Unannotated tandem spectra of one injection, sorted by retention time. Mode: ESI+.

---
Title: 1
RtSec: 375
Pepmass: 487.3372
mzs: [123.1099, 135.1169, 149.1169, 171.1155, 184.0696, 185.1324, 211.1512, 253.1895, 255.2018, 256.2105, 409.3111, 485.2281, 485.3236, 485.3782, 487.3384]
intensities: [1, 1, 1, 1, 1, 1, 1, 1, 2, 1, 1, 1, 16, 1, 100]

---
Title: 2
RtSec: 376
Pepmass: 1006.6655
mzs: [238.0744, 253.1942, 255.2075, 271.2014, 395.2921, 396.2953, 397.3029, 413.3038, 487.3363, 502.2967, 503.3074, 520.3109, 538.3173, 543.3291, 545.3471, 556.3329, 574.3426, 575.3397]
intensities: [34, 20, 17, 17, 96, 24, 18, 42, 50, 45, 17, 30, 23, 30, 18, 25, 100, 42]

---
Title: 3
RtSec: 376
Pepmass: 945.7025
mzs: [145.0809, 253.1960, 255.2098, 271.2060, 283.2413, 379.2998, 395.2923, 409.3069, 410.3174, 411.3240, 412.3281, 427.3170, 428.3255, 429.3314, 445.3297, 463.3439, 485.3240, 487.3353]
intensities: [22, 23, 37, 18, 38, 19, 33, 78, 21, 100, 32, 69, 24, 30, 31, 20, 63, 76]

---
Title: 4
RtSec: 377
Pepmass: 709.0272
mzs: [149.0181, 184.0716, 205.0827, 213.1632, 255.2099, 279.1534, 279.1848, 379.2982, 397.3098, 398.3140, 411.3231, 412.3265, 429.3308, 473.3285, 487.2574, 487.3377, 488.3437, 503.3299]
intensities: [69, 33, 32, 14, 22, 15, 14, 17, 50, 20, 96, 39, 31, 14, 14, 100, 42, 15]

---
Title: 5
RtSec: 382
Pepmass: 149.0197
mzs: [108.0121, 109.0232, 111.0039, 111.0322, 121.0214, 121.0798, 122.0266, 149.0204]
intensities: [6, 7, 4, 7, 76, 7, 12, 100]

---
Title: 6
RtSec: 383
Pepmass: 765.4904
mzs: [301.1379, 302.1428, 487.3376, 488.3416, 489.3443]
intensities: [51, 7, 100, 30, 4]

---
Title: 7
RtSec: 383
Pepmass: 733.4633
mzs: [184.0700, 185.0733, 301.1384, 302.1418, 455.3120, 473.3184]
intensities: [47, 5, 100, 16, 6, 4]

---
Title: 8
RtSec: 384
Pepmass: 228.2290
mzs: [97.0967, 100.0727, 102.0893, 119.0822, 128.1079, 133.0516, 157.0794, 168.0786, 228.2301]
intensities: [8, 13, 11, 5, 5, 6, 5, 6, 100]

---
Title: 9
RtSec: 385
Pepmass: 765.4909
mzs: [184.0716, 301.1378, 302.1428, 487.3372, 488.3450, 489.3429]
intensities: [5, 46, 6, 100, 34, 7]

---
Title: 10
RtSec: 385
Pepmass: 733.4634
mzs: [184.0705, 301.1388, 302.1405, 455.3112, 456.3148, 457.3186]
intensities: [17, 25, 4, 100, 29, 5]

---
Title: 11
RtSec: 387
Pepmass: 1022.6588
mzs: [238.0719, 253.1927, 255.2082, 271.2029, 283.2402, 377.2822, 395.2927, 396.2960, 413.3034, 502.2975, 503.3018, 520.3069, 521.3098, 538.3167, 556.3295, 557.3321, 574.3389, 825.6023]
intensities: [15, 49, 43, 40, 11, 16, 62, 16, 33, 100, 34, 48, 15, 28, 43, 16, 34, 12]

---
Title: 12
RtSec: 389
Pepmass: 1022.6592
mzs: [238.0724, 253.1934, 255.2078, 271.2029, 283.2390, 377.2821, 395.2921, 396.2955, 413.3028, 502.2966, 503.3020, 520.3081, 521.3121, 538.3179, 556.3292, 557.3323, 574.3398, 575.3414]
intensities: [15, 37, 41, 34, 12, 15, 61, 17, 31, 100, 32, 47, 16, 29, 42, 14, 36, 12]

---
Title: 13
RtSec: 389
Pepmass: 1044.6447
mzs: [253.1934, 255.2079, 271.1992, 395.2942, 396.2911, 413.2983, 502.2953, 574.3381, 575.3459, 919.6267, 920.6313, 921.6393, 922.6360]
intensities: [4, 4, 3, 6, 4, 4, 5, 4, 4, 100, 63, 16, 5]

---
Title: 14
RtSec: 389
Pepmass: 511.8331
mzs: [126.0172, 145.0966, 147.1134, 211.1440, 248.0920, 251.1772, 253.1916, 254.1943, 255.2074, 256.2096, 271.2034, 283.2411, 377.2836, 395.2913, 396.2950, 413.3031, 502.2970, 503.2991]
intensities: [21, 15, 15, 21, 17, 17, 82, 19, 93, 19, 37, 28, 41, 100, 36, 36, 51, 14]

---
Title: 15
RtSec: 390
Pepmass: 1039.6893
mzs: [253.1939, 255.2071, 271.2023, 395.2947, 396.2943, 413.3031, 431.3142, 502.2945, 520.3054, 538.3188, 556.3292, 574.3361, 575.3414, 825.5942, 843.6165, 897.6442, 919.6288, 920.6420]
intensities: [43, 35, 33, 59, 17, 45, 16, 38, 25, 21, 32, 72, 27, 13, 16, 18, 100, 16]

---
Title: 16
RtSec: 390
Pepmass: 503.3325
mzs: [107.0774, 126.0192, 145.0917, 159.1151, 161.1302, 187.1467, 193.1207, 211.1473, 248.0921, 253.1926, 255.2111, 256.2142, 283.2364, 377.2740, 395.2953, 396.2903, 413.2996, 503.3326]
intensities: [5, 5, 5, 4, 5, 5, 5, 5, 8, 9, 32, 7, 8, 8, 20, 9, 5, 100]

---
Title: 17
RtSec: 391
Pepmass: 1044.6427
mzs: [253.1847, 255.2081, 395.2921, 396.2961, 413.3053, 502.2998, 503.3013, 556.3292, 574.3434, 575.3483, 578.3174, 919.6293, 920.6261, 921.6355, 922.6291]
intensities: [4, 4, 6, 3, 6, 3, 4, 3, 4, 3, 3, 100, 57, 18, 5]

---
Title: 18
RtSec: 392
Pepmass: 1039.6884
mzs: [253.1876, 255.2117, 271.1986, 395.2907, 396.2975, 413.3062, 502.2927, 503.3297, 520.3073, 538.3245, 556.3326, 557.3393, 559.3666, 574.3379, 575.3489, 825.6096, 919.5147, 919.6260]
intensities: [29, 35, 34, 43, 19, 43, 26, 31, 17, 24, 22, 15, 25, 45, 21, 14, 14, 100]

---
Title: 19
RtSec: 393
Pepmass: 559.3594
mzs: [113.0507, 126.0144, 145.0974, 147.1086, 184.0657, 253.1666, 255.2117, 301.1414, 379.2997, 411.3265, 469.3287, 470.2851, 470.3296, 471.3128, 499.3084, 504.3123, 510.3528, 559.3618]
intensities: [6, 5, 8, 5, 10, 7, 11, 7, 16, 6, 100, 9, 36, 9, 12, 11, 7, 21]

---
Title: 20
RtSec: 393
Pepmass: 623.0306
mzs: [204.9725, 269.9430, 291.9355, 331.9530, 351.9600, 393.9702, 413.9793, 415.9648, 455.9330, 455.9854, 457.9791, 475.9940, 477.9911, 478.9693, 540.0039, 541.0067, 558.0114, 623.0294]
intensities: [6, 5, 7, 13, 7, 19, 11, 15, 7, 21, 6, 26, 41, 6, 91, 17, 29, 100]

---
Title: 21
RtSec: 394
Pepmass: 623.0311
mzs: [289.9455, 291.9414, 331.9499, 333.9522, 351.9536, 393.9669, 413.9733, 415.9744, 455.9898, 457.9685, 475.9906, 477.9890, 540.0053, 541.0096, 557.9539, 558.0129, 559.0115, 623.0284]
intensities: [8, 7, 11, 6, 8, 25, 14, 18, 19, 6, 17, 38, 100, 14, 6, 28, 7, 82]

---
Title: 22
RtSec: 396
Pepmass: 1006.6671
mzs: [253.1943, 255.2059, 271.2032, 316.1550, 379.3017, 395.2883, 396.2968, 413.3016, 502.3022, 503.2982, 504.3157, 505.3124, 506.3117, 520.3090, 521.3116, 522.3191, 538.3187, 559.3595]
intensities: [12, 26, 19, 22, 11, 23, 10, 10, 23, 10, 100, 31, 11, 37, 13, 17, 10, 12]

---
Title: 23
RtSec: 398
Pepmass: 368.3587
mzs: [124.9972, 184.0687, 208.2042, 236.2390, 266.2845, 307.3081, 308.3098, 324.3589, 325.3528, 336.3356, 337.3356, 338.3232, 368.3619]
intensities: [4, 9, 4, 6, 3, 18, 6, 38, 5, 100, 13, 3, 25]

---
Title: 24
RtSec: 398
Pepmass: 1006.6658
mzs: [253.1943, 255.2077, 271.2021, 379.3011, 395.2903, 396.2991, 397.3099, 413.3044, 502.2982, 504.3119, 505.3181, 520.2999, 522.3196, 556.3331, 572.3243, 574.3353, 923.6636, 924.6546]
intensities: [31, 38, 33, 18, 69, 19, 21, 29, 32, 100, 37, 32, 23, 17, 17, 22, 36, 18]

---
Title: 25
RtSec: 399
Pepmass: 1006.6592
mzs: [238.0733, 253.1929, 255.2094, 271.2028, 395.2949, 396.2955, 397.3095, 398.3135, 413.3010, 502.2965, 504.3130, 505.3172, 520.3101, 522.3233, 558.3371, 572.3220, 574.3311, 923.6604]
intensities: [20, 28, 33, 31, 78, 21, 41, 18, 31, 26, 100, 35, 33, 29, 17, 16, 23, 22]

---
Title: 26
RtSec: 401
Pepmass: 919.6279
mzs: [184.0714, 253.1929, 255.2089, 256.2145, 271.1985, 272.2037, 301.1390, 395.2903, 396.2960, 397.3032, 413.3022, 414.3063, 453.2937, 454.2982, 455.3080, 471.3009, 472.3043, 919.6280]
intensities: [2, 3, 3, 1, 2, 2, 4, 7, 4, 3, 4, 2, 4, 2, 3, 3, 3, 100]

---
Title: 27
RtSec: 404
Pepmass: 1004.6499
mzs: [253.1917, 255.2091, 271.2020, 379.2935, 395.2975, 396.2974, 397.3038, 413.2997, 502.2639, 502.2967, 503.2927, 504.2381, 504.3116, 505.3164, 520.3144, 522.3234, 523.3314, 951.6517]
intensities: [17, 25, 15, 9, 26, 8, 7, 10, 6, 18, 6, 12, 100, 26, 10, 20, 8, 6]

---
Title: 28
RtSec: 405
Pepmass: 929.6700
mzs: [253.1933, 255.2085, 256.2123, 271.2032, 273.2176, 283.2404, 377.2829, 395.2924, 396.2965, 409.3074, 410.3120, 413.3024, 414.3098, 427.3189, 428.3229, 431.3136, 839.6143, 857.6312]
intensities: [32, 53, 10, 40, 10, 21, 12, 63, 19, 100, 28, 33, 10, 36, 12, 11, 14, 12]

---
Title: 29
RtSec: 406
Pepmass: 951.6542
mzs: [184.0740, 271.2083, 409.3109, 413.2993, 471.3054, 472.3052, 484.2927, 485.2701, 485.3259, 486.3228, 487.2915, 487.3358, 488.3383, 489.3140, 490.3190, 948.6461, 949.6238, 951.6530]
intensities: [1, 1, 1, 1, 1, 1, 1, 1, 2, 1, 1, 3, 1, 3, 1, 1, 1, 100]

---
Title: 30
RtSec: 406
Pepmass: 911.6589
mzs: [184.0686, 253.1931, 254.1955, 255.2091, 271.2027, 272.2031, 283.2398, 301.2549, 377.2927, 393.2763, 395.2909, 396.2989, 409.3051, 411.2915, 412.2924, 413.3009, 429.2998, 431.3155]
intensities: [10, 100, 15, 28, 39, 8, 20, 10, 8, 13, 43, 14, 26, 65, 14, 45, 29, 11]

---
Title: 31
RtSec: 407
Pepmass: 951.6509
mzs: [184.0728, 204.0862, 253.1937, 283.2366, 471.3040, 472.3069, 485.3253, 487.2927, 487.3344, 488.2981, 488.3423, 489.3121, 503.3006, 948.5916, 949.5220, 949.6066, 949.6395, 951.6573]
intensities: [5, 2, 3, 2, 8, 2, 3, 4, 12, 3, 3, 6, 2, 2, 3, 5, 6, 100]

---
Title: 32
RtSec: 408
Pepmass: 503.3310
mzs: [145.0961, 147.1096, 159.1168, 161.1286, 171.1077, 184.0700, 213.1619, 227.1805, 241.1936, 253.1939, 254.1934, 255.2036, 395.2988, 397.2995, 500.3508, 500.3939, 501.3819, 503.3373]
intensities: [6, 9, 6, 8, 6, 8, 6, 10, 6, 11, 6, 11, 8, 9, 8, 8, 10, 100]

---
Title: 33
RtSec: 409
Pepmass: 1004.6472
mzs: [253.1937, 255.2131, 271.2030, 379.2982, 393.2756, 395.2910, 397.3075, 398.3173, 411.2886, 429.3020, 502.2908, 504.3138, 505.3183, 518.2955, 520.3105, 522.3254, 536.3015, 572.3163]
intensities: [40, 28, 53, 19, 14, 19, 42, 14, 13, 21, 21, 100, 31, 13, 30, 21, 16, 18]

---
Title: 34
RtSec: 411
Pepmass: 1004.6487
mzs: [253.1948, 255.2088, 271.2039, 379.3006, 393.2792, 395.2920, 397.3057, 398.3152, 411.2884, 413.3106, 429.2964, 502.2938, 504.3081, 505.3146, 518.2887, 520.3057, 536.3000, 572.3250]
intensities: [39, 18, 35, 19, 13, 12, 65, 16, 16, 12, 18, 18, 100, 31, 16, 21, 13, 15]

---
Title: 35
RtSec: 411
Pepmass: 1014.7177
mzs: [118.0843, 230.1333, 253.1913, 255.2078, 271.2008, 272.2051, 283.2413, 377.2789, 395.2937, 413.2918, 413.3152, 494.3600, 495.3638, 509.3764, 512.3737, 513.3696, 924.6655, 996.7185]
intensities: [14, 21, 29, 29, 39, 14, 14, 17, 28, 12, 15, 100, 30, 12, 34, 15, 11, 11]

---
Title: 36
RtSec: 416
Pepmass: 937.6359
mzs: [157.0987, 184.0693, 254.1912, 271.2096, 395.2790, 396.2881, 413.2940, 471.3115, 487.3398, 489.3132, 503.3371, 902.5899, 933.6021, 933.6483, 934.6382, 935.5618, 935.6255, 937.6365]
intensities: [1, 1, 1, 1, 1, 1, 1, 4, 1, 3, 1, 1, 1, 1, 2, 1, 4, 100]

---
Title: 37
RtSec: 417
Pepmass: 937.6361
mzs: [184.0592, 253.2059, 271.2096, 396.2919, 413.3144, 455.3189, 471.2343, 471.3072, 472.3203, 489.3111, 490.3252, 503.3368, 933.6047, 934.6064, 934.6625, 935.4874, 935.6141, 937.6369]
intensities: [2, 1, 1, 1, 1, 1, 1, 3, 1, 3, 1, 1, 1, 1, 1, 1, 4, 100]

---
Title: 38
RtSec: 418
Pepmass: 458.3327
mzs: [133.0984, 182.1297, 184.0718, 211.1467, 225.1648, 253.1577, 253.1931, 255.2069, 271.2016, 283.2428, 285.1810, 287.1995, 341.2383, 395.2888, 396.3022, 413.2951, 456.2005, 456.3658]
intensities: [14, 12, 16, 16, 21, 12, 84, 21, 65, 34, 12, 16, 14, 100, 37, 27, 13, 22]

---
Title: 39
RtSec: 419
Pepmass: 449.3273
mzs: [143.0823, 159.1147, 201.1629, 209.1371, 211.1455, 213.1638, 225.1594, 239.1777, 253.1862, 254.1919, 255.2090, 271.1962, 395.2920, 396.3023, 397.3033, 411.3275, 413.3129, 447.3131]
intensities: [14, 15, 13, 14, 24, 25, 13, 14, 37, 25, 41, 26, 100, 31, 29, 16, 32, 14]

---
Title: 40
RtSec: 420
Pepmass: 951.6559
mzs: [184.0731, 255.2089, 256.2168, 271.2003, 283.2245, 283.2484, 395.2931, 409.3091, 410.3045, 413.3076, 471.3028, 485.3260, 486.3284, 487.3419, 489.3206, 949.6208, 949.6957, 951.6557]
intensities: [1, 1, 1, 1, 1, 1, 1, 1, 1, 1, 1, 7, 3, 2, 1, 1, 1, 100]

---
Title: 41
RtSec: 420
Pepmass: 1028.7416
mzs: [244.1574, 253.1937, 255.2085, 256.1910, 271.2044, 283.2466, 377.2789, 395.2935, 413.3048, 508.3795, 509.3834, 526.3933, 527.3978, 544.4030, 594.3060, 920.6692, 938.6822, 1026.5858]
intensities: [19, 27, 26, 23, 33, 11, 15, 33, 17, 100, 33, 27, 14, 16, 11, 13, 11, 12]

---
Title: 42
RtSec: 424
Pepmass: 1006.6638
mzs: [238.0734, 253.1925, 254.1952, 255.2074, 271.2047, 395.2916, 396.2961, 397.3053, 413.3044, 502.2960, 503.3015, 520.3102, 538.3201, 556.3309, 557.3303, 574.3406, 575.3416, 827.6204]
intensities: [16, 44, 12, 24, 29, 100, 30, 28, 44, 42, 14, 24, 24, 46, 15, 75, 25, 19]

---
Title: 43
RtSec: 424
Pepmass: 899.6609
mzs: [253.1946, 255.2084, 256.2114, 269.1910, 271.2020, 272.2046, 283.2404, 361.2855, 379.2949, 380.3021, 395.2939, 396.2933, 397.3058, 398.3123, 413.3036, 414.3119, 415.3167, 431.3159]
intensities: [37, 45, 10, 17, 53, 10, 10, 15, 45, 12, 100, 33, 44, 13, 74, 25, 23, 20]

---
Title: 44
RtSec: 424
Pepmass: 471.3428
mzs: [105.0656, 126.0364, 148.0465, 171.1030, 184.0607, 184.0761, 189.1529, 225.1628, 251.1559, 251.1793, 253.1579, 317.2380, 391.2695, 397.2948, 469.2377, 469.3390, 471.3457]
intensities: [5, 4, 4, 4, 4, 7, 4, 5, 4, 5, 4, 3, 4, 5, 3, 4, 100]

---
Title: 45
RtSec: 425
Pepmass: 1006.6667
mzs: [238.0717, 253.1930, 255.2096, 271.2031, 395.2922, 396.2947, 397.3073, 413.3026, 414.3060, 502.2970, 503.3010, 504.3094, 520.3072, 538.3208, 556.3289, 574.3405, 575.3408, 827.6177]
intensities: [14, 42, 23, 29, 100, 28, 30, 46, 12, 37, 13, 13, 26, 19, 42, 54, 25, 15]

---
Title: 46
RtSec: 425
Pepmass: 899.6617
mzs: [253.1926, 255.2092, 256.2137, 269.1844, 271.2036, 272.2109, 361.2902, 379.2983, 380.2961, 393.2743, 395.2927, 396.2986, 397.3076, 411.2827, 413.3027, 414.3058, 415.3142, 431.3118]
intensities: [49, 83, 21, 13, 47, 18, 15, 36, 13, 19, 100, 36, 32, 16, 62, 18, 17, 17]

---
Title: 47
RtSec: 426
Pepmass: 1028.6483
mzs: [184.0715, 255.2102, 271.2028, 395.2941, 409.3119, 413.3071, 453.2951, 562.3047, 576.3210, 580.3220, 581.3211, 902.6205, 903.6332, 904.6367, 905.5651, 905.6451, 906.6334, 1028.6454]
intensities: [5, 3, 4, 7, 4, 3, 5, 5, 3, 5, 4, 3, 100, 58, 4, 18, 6, 4]

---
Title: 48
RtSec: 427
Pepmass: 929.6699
mzs: [253.1917, 255.2078, 256.2117, 269.1866, 271.2036, 272.2073, 273.2173, 393.2750, 395.2900, 396.3000, 409.3056, 410.3079, 413.3040, 425.3009, 426.3048, 427.3178, 555.3683, 855.6106]
intensities: [39, 100, 25, 19, 49, 14, 17, 24, 51, 13, 53, 17, 24, 40, 16, 21, 14, 18]

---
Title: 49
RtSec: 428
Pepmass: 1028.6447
mzs: [184.0685, 253.1958, 413.3116, 503.3133, 508.3588, 526.3716, 560.2768, 561.3115, 562.3133, 580.3140, 596.3162, 903.4852, 903.6329, 904.5176, 904.6326, 905.5669, 905.6547, 906.6164]
intensities: [11, 7, 7, 5, 5, 5, 5, 5, 8, 7, 5, 8, 100, 8, 51, 7, 19, 5]

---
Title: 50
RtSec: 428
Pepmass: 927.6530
mzs: [253.1926, 255.2077, 256.2117, 269.1877, 271.2039, 273.2173, 299.2355, 393.2730, 395.2911, 396.2943, 407.2913, 409.3077, 413.3034, 425.3016, 426.3040, 427.3150, 837.6008, 855.6145]
intensities: [35, 100, 22, 19, 58, 18, 16, 27, 46, 13, 13, 28, 21, 46, 12, 25, 14, 15]

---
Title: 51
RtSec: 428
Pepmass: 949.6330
mzs: [184.0685, 201.1630, 253.1951, 255.2051, 271.2020, 395.2923, 396.3030, 409.3099, 413.3016, 414.2995, 431.3120, 464.2806, 465.2879, 487.3406, 488.3287, 489.3240, 503.3283, 949.6375]
intensities: [3, 2, 4, 6, 8, 8, 4, 4, 4, 2, 2, 30, 10, 2, 3, 2, 4, 100]

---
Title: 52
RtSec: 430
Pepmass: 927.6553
mzs: [253.1912, 255.2083, 256.2138, 271.2016, 272.2092, 273.2154, 283.2425, 393.2749, 395.2903, 407.2957, 409.3087, 411.2913, 413.2983, 425.3064, 426.3043, 427.3176, 443.3176, 445.3345]
intensities: [32, 100, 20, 48, 15, 19, 14, 27, 51, 14, 65, 19, 32, 39, 15, 45, 19, 15]

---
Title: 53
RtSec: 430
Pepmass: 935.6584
mzs: [184.0694, 253.1881, 255.2133, 256.2141, 395.2833, 410.3105, 413.2963, 415.3107, 428.3169, 431.2941, 471.3097, 471.3584, 473.3189, 474.3287, 485.3297, 486.3229, 487.3268, 935.6594]
intensities: [2, 1, 4, 2, 2, 2, 3, 2, 3, 2, 1, 2, 2, 1, 9, 4, 2, 100]

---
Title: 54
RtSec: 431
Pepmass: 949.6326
mzs: [201.1615, 208.0637, 253.1955, 255.2107, 271.2043, 395.2915, 396.2952, 413.3008, 414.3090, 462.2671, 464.2808, 465.2842, 466.2786, 858.5480, 876.5799, 877.5923, 894.5796, 949.6377]
intensities: [6, 5, 21, 14, 23, 28, 16, 18, 7, 5, 100, 28, 9, 5, 6, 5, 5, 66]

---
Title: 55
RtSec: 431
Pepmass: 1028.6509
mzs: [147.9959, 504.3090, 526.2959, 527.3078, 544.3078, 545.3018, 562.3167, 563.3167, 564.3219, 580.3243, 581.3296, 582.3270, 692.3733, 903.6299, 904.6367, 1010.6342, 1011.6360, 1028.6504]
intensities: [6, 8, 23, 9, 34, 11, 74, 22, 7, 100, 34, 12, 8, 12, 7, 9, 6, 33]

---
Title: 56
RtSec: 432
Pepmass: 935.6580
mzs: [253.1918, 256.2090, 272.1985, 395.2939, 396.2712, 409.3077, 429.3300, 431.3010, 469.3355, 471.3035, 471.3410, 473.3265, 485.3260, 486.3348, 487.3262, 933.5731, 933.6326, 935.6555]
intensities: [8, 8, 7, 7, 9, 9, 8, 13, 6, 11, 7, 10, 11, 7, 10, 7, 12, 100]

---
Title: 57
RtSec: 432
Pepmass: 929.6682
mzs: [253.1943, 255.2078, 256.2155, 271.2047, 273.2190, 283.2360, 377.2826, 393.2752, 395.2931, 396.2961, 409.3099, 410.3183, 413.3038, 414.3025, 425.3078, 427.3174, 443.3211, 445.3232]
intensities: [34, 100, 20, 44, 17, 18, 18, 21, 53, 17, 82, 24, 38, 16, 26, 35, 17, 16]

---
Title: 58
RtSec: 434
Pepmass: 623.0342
mzs: [125.9866, 184.0741, 289.9333, 331.9482, 349.9639, 351.9507, 393.9668, 411.9812, 413.9753, 415.9717, 455.9874, 457.9811, 475.9939, 477.9812, 540.0060, 541.0099, 558.0084, 623.0287]
intensities: [10, 9, 12, 9, 9, 9, 25, 8, 13, 19, 16, 9, 19, 46, 100, 18, 26, 80]

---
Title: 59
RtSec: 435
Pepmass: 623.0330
mzs: [204.9680, 289.9420, 309.9418, 331.9523, 351.9603, 353.9557, 354.9399, 393.9649, 413.9721, 415.9728, 455.9294, 455.9882, 475.9934, 477.9887, 540.0028, 541.0107, 558.0221, 623.0322]
intensities: [7, 9, 7, 13, 15, 11, 8, 26, 18, 23, 7, 19, 22, 44, 100, 13, 28, 79]

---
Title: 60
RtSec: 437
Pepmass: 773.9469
mzs: [126.0513, 138.0514, 144.0612, 167.0317, 168.0634, 184.0699, 186.0735, 187.0757, 204.0837, 205.0892, 264.2653, 265.2689, 274.0889, 292.1011, 366.1358, 530.5368, 548.5421, 549.5418]
intensities: [16, 14, 11, 12, 11, 100, 42, 8, 85, 12, 65, 9, 49, 19, 42, 8, 38, 17]

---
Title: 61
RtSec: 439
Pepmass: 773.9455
mzs: [126.0484, 138.0506, 144.0592, 184.0699, 186.0726, 204.0838, 205.0874, 264.2650, 265.2713, 274.0910, 275.0945, 292.1008, 366.1378, 367.1390, 530.5292, 548.5388, 549.5461, 710.5892]
intensities: [15, 16, 21, 100, 52, 88, 9, 67, 9, 49, 9, 18, 35, 13, 14, 33, 9, 11]

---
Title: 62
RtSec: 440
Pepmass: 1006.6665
mzs: [236.0562, 253.1943, 255.2081, 271.2053, 395.2918, 396.2985, 397.3089, 413.3051, 502.2974, 503.3036, 504.3120, 505.3168, 520.3089, 521.3066, 522.3215, 538.3237, 556.3307, 574.3373]
intensities: [27, 63, 85, 35, 78, 20, 28, 25, 50, 17, 79, 26, 100, 36, 28, 21, 25, 17]

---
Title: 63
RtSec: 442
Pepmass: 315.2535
mzs: [124.9921, 184.0690, 185.0754, 236.2343, 237.2406, 250.2437, 264.2686]
intensities: [7, 100, 7, 28, 4, 5, 17]

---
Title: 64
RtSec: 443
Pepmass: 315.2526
mzs: [121.0887, 124.9946, 129.0660, 135.1124, 184.0198, 184.0703, 185.0700, 236.2342, 237.2337, 264.2672, 265.2706]
intensities: [4, 8, 3, 4, 6, 100, 5, 31, 4, 27, 3]

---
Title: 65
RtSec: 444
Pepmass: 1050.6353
mzs: [184.0704, 253.1917, 278.1399, 378.2867, 395.2977, 413.3004, 434.3362, 519.3113, 542.3550, 560.3738, 578.3774, 610.4313, 669.4727, 669.5117, 903.6395, 904.5980, 1048.6366, 1050.6311]
intensities: [12, 5, 6, 5, 5, 4, 4, 4, 11, 5, 4, 4, 5, 5, 4, 7, 9, 100]

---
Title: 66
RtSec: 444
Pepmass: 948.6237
mzs: [184.0703, 253.1928, 255.2062, 256.2131, 271.1977, 339.2674, 381.2712, 395.2935, 413.3010, 462.2667, 464.2100, 464.2816, 465.2973, 466.2878, 482.3021, 487.3331, 500.3049, 948.6172]
intensities: [10, 6, 12, 5, 12, 10, 5, 18, 13, 8, 10, 100, 22, 6, 6, 8, 5, 6]

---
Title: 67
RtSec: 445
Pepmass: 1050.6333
mzs: [184.0679, 241.1909, 253.1866, 255.2038, 276.1163, 278.1188, 279.1396, 397.3115, 543.3720, 584.2578, 610.4329, 669.4640, 693.5125, 904.6191, 905.5679, 1048.5771, 1048.6447, 1050.6312]
intensities: [6, 3, 3, 4, 3, 3, 3, 3, 3, 3, 4, 3, 4, 3, 3, 5, 4, 100]

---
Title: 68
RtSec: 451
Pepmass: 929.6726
mzs: [253.1938, 254.1963, 255.2074, 256.2131, 271.2025, 283.2397, 377.2854, 395.2928, 396.2939, 409.3089, 410.3118, 413.3043, 414.3070, 427.3197, 428.3234, 431.3148, 839.6159, 857.6254]
intensities: [30, 9, 52, 11, 30, 26, 8, 45, 14, 100, 31, 30, 9, 35, 12, 11, 9, 8]

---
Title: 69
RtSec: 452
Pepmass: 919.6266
mzs: [186.0726, 204.0839, 253.1938, 264.2674, 274.0928, 292.0979, 366.1400, 395.2809, 396.2936, 397.2981, 414.3059, 453.2964, 454.3062, 489.3205, 548.5172, 919.6261]
intensities: [1, 1, 1, 1, 3, 1, 1, 1, 1, 1, 1, 6, 2, 1, 1, 100]

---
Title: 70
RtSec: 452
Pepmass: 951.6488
mzs: [255.2123, 464.2719, 485.3185, 486.3257, 489.3163, 490.3217, 949.6349, 951.6545]
intensities: [1, 1, 2, 1, 1, 1, 3, 100]

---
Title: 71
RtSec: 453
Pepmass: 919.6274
mzs: [184.0687, 204.0810, 253.1951, 255.2117, 264.2670, 272.2013, 274.0822, 292.0930, 366.1399, 395.2552, 395.2988, 396.2875, 409.3129, 453.2971, 454.2984, 548.5457, 917.6313, 919.6271]
intensities: [1, 2, 1, 2, 1, 1, 3, 1, 1, 1, 2, 1, 1, 7, 2, 1, 1, 100]

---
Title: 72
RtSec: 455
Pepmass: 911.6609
mzs: [155.1006, 253.1933, 255.2057, 271.2044, 299.2372, 393.2747, 395.2921, 396.2936, 397.3059, 409.3080, 410.3128, 411.2910, 413.3015, 425.3043, 426.3067, 427.3181, 443.3072, 839.6069]
intensities: [16, 41, 42, 47, 24, 32, 72, 18, 29, 100, 46, 17, 29, 44, 20, 28, 18, 16]

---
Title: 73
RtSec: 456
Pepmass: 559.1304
mzs: [105.0691, 135.1060, 139.1093, 211.1422, 223.0639, 225.0511, 226.0763, 227.0434, 255.2005, 264.2760, 285.0023, 286.9969, 299.0667, 301.0552, 355.0650, 357.0654, 529.3339, 559.1313]
intensities: [2, 1, 1, 2, 4, 4, 2, 3, 1, 2, 2, 2, 2, 4, 1, 6, 1, 100]

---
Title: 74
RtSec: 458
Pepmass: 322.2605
mzs: [124.9960, 184.0703, 185.0692, 228.2315, 236.2400, 250.2492, 251.2517, 264.2600, 320.3001]
intensities: [9, 100, 5, 6, 7, 34, 7, 19, 4]

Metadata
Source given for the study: animalia
Mass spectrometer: maXis
Preparation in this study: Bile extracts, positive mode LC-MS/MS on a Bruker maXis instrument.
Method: positive mode LC-MS/MS, maXis
Material: bile
Data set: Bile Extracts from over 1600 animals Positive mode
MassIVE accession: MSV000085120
